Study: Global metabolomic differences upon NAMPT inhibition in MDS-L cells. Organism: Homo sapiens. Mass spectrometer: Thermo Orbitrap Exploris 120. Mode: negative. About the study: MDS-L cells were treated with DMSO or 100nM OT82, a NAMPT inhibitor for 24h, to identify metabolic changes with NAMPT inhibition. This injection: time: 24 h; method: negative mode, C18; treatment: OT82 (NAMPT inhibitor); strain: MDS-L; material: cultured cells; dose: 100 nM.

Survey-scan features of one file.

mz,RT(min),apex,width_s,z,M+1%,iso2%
623.983,0.84,2.8e5,5,-,-,-
770.948,0.84,2.0e5,5,-,-,-
500.977,0.84,1.9e5,6,-,-,-
688.944,0.84,1.7e5,5,-,-,-
934.954,0.84,1.7e5,3,-,-,-
703.473,0.84,1.2e5,2,-,-,-
734.965,0.84,2.0e5,3,-,-,-
822.961,0.84,1.9e5,6,-,-,-
811.950,0.84,1.9e5,4,-,-,-
669.957,0.84,1.7e5,3,-,-,-
616.974,0.84,1.5e5,4,-,-,-
907.978,0.84,1.4e5,3,-,-,-
766.954,0.84,1.4e5,4,-,-,-
210.008,0.84,1.2e5,2,-,-,-
613.960,0.84,1.1e5,2,-,-,-
361.993,0.84,1.0e5,2,-,-,-
456.972,0.84,8.5e4,2,-,-,-
98.025,0.85,2.9e5,8,-,-,-
860.938,0.85,2.5e5,1,-,-,-
763.940,0.85,1.5e5,2,-,-,-
348.966,0.85,9.7e4,2,-,-,-
127.997,0.85,9.3e4,3,-,-,-
868.925,0.85,8.0e4,2,-,-,-
666.943,0.85,1.4e5,5,-,-,-
812.931,0.85,9.7e4,4,-,-,-
443.996,0.85,7.9e4,2,-,-,-
630.960,0.86,2.6e5,3,-,-,-
606.941,0.86,2.0e5,4,-,-,-
462.938,0.86,1.6e5,2,-,-,-
720.950,0.86,1.5e5,5,-,-,-
418.974,0.86,1.3e5,3,-,-,-
380.935,0.86,1.3e5,3,-,-,-
696.932,0.86,1.3e5,3,-,-,-
900.930,0.86,1.0e5,2,-,-,-
648.926,0.86,9.9e4,2,-,-,-
536.933,0.86,7.0e4,2,-,-,-
484.978,0.86,6.9e4,2,-,-,-
376.963,0.86,6.2e4,3,-,-,-
598.955,0.86,2.0e5,6,-,-,-
494.949,0.86,1.9e5,3,-,-,-
